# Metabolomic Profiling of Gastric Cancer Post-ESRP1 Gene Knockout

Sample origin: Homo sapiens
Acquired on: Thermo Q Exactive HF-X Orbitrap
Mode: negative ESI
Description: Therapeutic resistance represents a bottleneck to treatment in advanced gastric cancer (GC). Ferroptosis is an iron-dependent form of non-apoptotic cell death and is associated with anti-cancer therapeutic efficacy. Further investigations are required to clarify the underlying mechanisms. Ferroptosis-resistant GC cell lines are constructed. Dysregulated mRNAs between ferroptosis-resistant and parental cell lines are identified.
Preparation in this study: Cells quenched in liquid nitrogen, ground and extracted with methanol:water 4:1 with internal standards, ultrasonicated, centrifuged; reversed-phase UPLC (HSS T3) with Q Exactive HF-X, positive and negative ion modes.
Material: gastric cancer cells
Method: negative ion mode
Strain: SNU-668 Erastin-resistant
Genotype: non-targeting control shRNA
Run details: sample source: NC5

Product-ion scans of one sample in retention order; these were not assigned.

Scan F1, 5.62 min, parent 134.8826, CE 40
strong (>30%): 92.0241 99.9247
medium (5-30%): 60.8918

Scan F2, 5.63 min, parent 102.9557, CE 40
strong (>30%): 51.3391 80.0617 92.9584

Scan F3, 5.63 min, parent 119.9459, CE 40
strong (>30%): 61.9871 92.9589
medium (5-30%): 76.9637

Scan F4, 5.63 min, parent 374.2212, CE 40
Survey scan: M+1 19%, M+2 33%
strong (>30%): 100.1255 128.8898 184.7812 260.9453 303.1110 374.2196

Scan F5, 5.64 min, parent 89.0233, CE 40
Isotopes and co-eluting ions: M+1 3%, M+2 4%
strong (>30%): 89.0232
weak (<5%): 67.0108 71.0121 87.0076

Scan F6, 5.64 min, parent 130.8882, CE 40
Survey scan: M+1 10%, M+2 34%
strong (>30%): 130.8882
weak (<5%): 102.9876 115.9186

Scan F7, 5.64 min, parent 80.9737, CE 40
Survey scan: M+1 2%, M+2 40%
strong (>30%): 80.9157

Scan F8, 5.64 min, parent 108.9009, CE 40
strong (>30%): 68.9844 108.9000

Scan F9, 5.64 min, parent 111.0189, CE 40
strong (>30%): 111.0191
medium (5-30%): 59.8891

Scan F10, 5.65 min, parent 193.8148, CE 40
strong (>30%): 160.8412
medium (5-30%): 61.9872 158.8456
weak (<5%): 164.9641 193.8146

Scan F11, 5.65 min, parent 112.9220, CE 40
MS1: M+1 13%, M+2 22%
strong (>30%): 112.9217
medium (5-30%): 68.9941 86.9924 102.9874

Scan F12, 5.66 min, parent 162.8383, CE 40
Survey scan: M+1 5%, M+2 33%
strong (>30%): 162.8384
weak (<5%): 127.8696 147.0434

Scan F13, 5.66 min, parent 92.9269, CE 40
strong (>30%): 92.9269
weak (<5%): 52.6418 62.8049 63.1192 66.4364 83.1436

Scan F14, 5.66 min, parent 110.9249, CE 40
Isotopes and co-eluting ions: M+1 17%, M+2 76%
strong (>30%): 110.9250 111.0188
medium (5-30%): 110.8982

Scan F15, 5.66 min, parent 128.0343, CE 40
strong (>30%): 128.0342
medium (5-30%): 61.9867

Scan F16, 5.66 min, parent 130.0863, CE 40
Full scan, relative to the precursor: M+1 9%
strong (>30%): 102.9880 130.0862
medium (5-30%): 61.9873 94.9079 99.1315

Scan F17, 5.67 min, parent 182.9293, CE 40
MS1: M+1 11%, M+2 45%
strong (>30%): 61.9873 182.9294

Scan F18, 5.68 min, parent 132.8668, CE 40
strong (>30%): 132.8660
medium (5-30%): 92.0241 99.9253
weak (<5%): 54.0836 107.0343

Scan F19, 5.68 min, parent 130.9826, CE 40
strong (>30%): 102.9872 115.9190
medium (5-30%): 54.9988

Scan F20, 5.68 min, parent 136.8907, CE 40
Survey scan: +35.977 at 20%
strong (>30%): 110.9250
medium (5-30%): 94.9300 136.8909
weak (<5%): 61.9875

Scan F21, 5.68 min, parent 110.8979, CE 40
strong (>30%): 68.9947 110.8987

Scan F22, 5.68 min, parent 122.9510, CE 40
strong (>30%): 94.9561
medium (5-30%): 75.0293 113.0565

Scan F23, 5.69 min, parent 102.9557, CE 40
strong (>30%): 51.0001 65.5215 92.9593 96.2887

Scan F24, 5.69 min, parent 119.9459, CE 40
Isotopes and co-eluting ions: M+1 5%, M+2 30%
strong (>30%): 61.9873 92.9588
medium (5-30%): 76.9635

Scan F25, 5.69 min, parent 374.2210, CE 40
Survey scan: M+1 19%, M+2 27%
strong (>30%): 68.2584 374.2205
medium (5-30%): 58.6224 161.1507

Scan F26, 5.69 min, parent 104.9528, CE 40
strong (>30%): 61.0681 76.9637 80.1423 92.9587 94.2411
medium (5-30%): 75.3080 82.1472

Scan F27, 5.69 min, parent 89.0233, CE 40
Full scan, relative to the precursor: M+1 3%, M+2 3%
strong (>30%): 89.0233
weak (<5%): 71.0125 87.0074

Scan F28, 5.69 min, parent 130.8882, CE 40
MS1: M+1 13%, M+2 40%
strong (>30%): 130.8883
weak (<5%): 85.1038 102.9880 115.9187 116.1571

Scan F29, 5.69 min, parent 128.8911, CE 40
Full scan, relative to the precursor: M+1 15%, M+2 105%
strong (>30%): 128.8912
weak (<5%): 88.0406 102.9879

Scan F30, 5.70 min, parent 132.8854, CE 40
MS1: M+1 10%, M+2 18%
strong (>30%): 132.8853
weak (<5%): 92.0238 99.9241 107.0356 115.9202

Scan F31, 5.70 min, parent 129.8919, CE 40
strong (>30%): 102.9878 129.8918
medium (5-30%): 61.9873 85.0640

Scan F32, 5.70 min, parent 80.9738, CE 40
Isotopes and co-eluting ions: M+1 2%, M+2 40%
strong (>30%): 80.9157

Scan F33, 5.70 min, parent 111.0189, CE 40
strong (>30%): 111.0191
medium (5-30%): 94.3609

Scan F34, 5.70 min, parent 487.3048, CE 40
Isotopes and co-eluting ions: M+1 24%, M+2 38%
strong (>30%): 487.3035
medium (5-30%): 112.8834 128.8904 303.0974

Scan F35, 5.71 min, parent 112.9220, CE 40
strong (>30%): 112.9220
medium (5-30%): 102.9876

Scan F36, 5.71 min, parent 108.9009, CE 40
strong (>30%): 56.9452 63.0675 83.8374 105.6697 108.9004

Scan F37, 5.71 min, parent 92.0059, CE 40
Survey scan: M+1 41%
strong (>30%): 61.9030 71.0326 80.0958 81.0828

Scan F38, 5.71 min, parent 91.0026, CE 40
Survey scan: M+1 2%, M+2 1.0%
strong (>30%): 51.5066 71.6239 71.9099 80.1262 84.9527

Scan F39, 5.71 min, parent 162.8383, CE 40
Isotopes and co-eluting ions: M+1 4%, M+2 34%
strong (>30%): 162.8383
weak (<5%): 147.0450

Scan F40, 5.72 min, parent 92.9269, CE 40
strong (>30%): 92.9268
weak (<5%): 67.3938 80.1440

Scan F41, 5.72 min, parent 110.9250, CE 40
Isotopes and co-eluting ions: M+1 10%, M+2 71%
strong (>30%): 110.9250
medium (5-30%): 68.9951
weak (<5%): 56.9592

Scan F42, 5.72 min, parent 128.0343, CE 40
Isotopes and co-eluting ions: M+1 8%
strong (>30%): 128.0346
medium (5-30%): 61.9872 121.8866

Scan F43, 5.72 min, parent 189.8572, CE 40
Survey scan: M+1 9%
strong (>30%): 143.8644
medium (5-30%): 61.9872 102.9472 144.8660 145.8621 161.8746 189.8573
weak (<5%): 81.0472 102.9319 127.8688

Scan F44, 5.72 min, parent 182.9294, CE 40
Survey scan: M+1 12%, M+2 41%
strong (>30%): 61.9873 182.9293

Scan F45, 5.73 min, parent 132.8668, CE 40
strong (>30%): 132.8661
medium (5-30%): 99.9242 115.9190
weak (<5%): 92.0245 107.0360

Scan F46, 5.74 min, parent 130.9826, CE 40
strong (>30%): 102.9875 115.9195

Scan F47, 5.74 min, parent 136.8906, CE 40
strong (>30%): 110.9249
medium (5-30%): 61.9873 94.9299 136.8910

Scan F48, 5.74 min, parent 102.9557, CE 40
strong (>30%): 60.3564 67.6315 74.9926 92.9585

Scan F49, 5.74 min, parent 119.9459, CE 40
strong (>30%): 61.9872 92.9588
medium (5-30%): 76.9642
weak (<5%): 55.9841

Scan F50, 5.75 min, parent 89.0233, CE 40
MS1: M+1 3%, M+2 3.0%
strong (>30%): 89.0233
weak (<5%): 51.0008 71.0130 74.8969 87.0079

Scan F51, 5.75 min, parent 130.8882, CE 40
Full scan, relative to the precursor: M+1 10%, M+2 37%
strong (>30%): 130.8883
weak (<5%): 75.1096 86.9926 102.9879 103.9877

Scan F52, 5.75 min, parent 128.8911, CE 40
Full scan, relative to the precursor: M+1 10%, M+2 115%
strong (>30%): 128.8912
weak (<5%): 88.0392 102.9870

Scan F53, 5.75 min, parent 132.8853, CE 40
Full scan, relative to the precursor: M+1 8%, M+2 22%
strong (>30%): 132.8859
weak (<5%): 92.0245 99.9249 107.0346 115.9198

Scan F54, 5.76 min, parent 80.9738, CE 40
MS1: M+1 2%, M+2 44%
strong (>30%): 80.9157

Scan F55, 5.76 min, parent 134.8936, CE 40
strong (>30%): 134.8923
medium (5-30%): 92.0241

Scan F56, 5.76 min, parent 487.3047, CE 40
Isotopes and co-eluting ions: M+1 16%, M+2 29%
strong (>30%): 487.3026
medium (5-30%): 155.9097 303.0962 421.9721

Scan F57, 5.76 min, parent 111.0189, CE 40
strong (>30%): 111.0185
medium (5-30%): 60.3441 68.9947 71.7269 80.1345 80.1484

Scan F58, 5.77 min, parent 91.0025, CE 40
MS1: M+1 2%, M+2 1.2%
strong (>30%): 56.4094 79.8143

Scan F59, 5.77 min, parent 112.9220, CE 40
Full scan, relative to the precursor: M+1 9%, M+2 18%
strong (>30%): 112.9221
medium (5-30%): 68.9948 102.9882

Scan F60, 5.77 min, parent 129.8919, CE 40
strong (>30%): 102.9878 129.8920
medium (5-30%): 61.9870
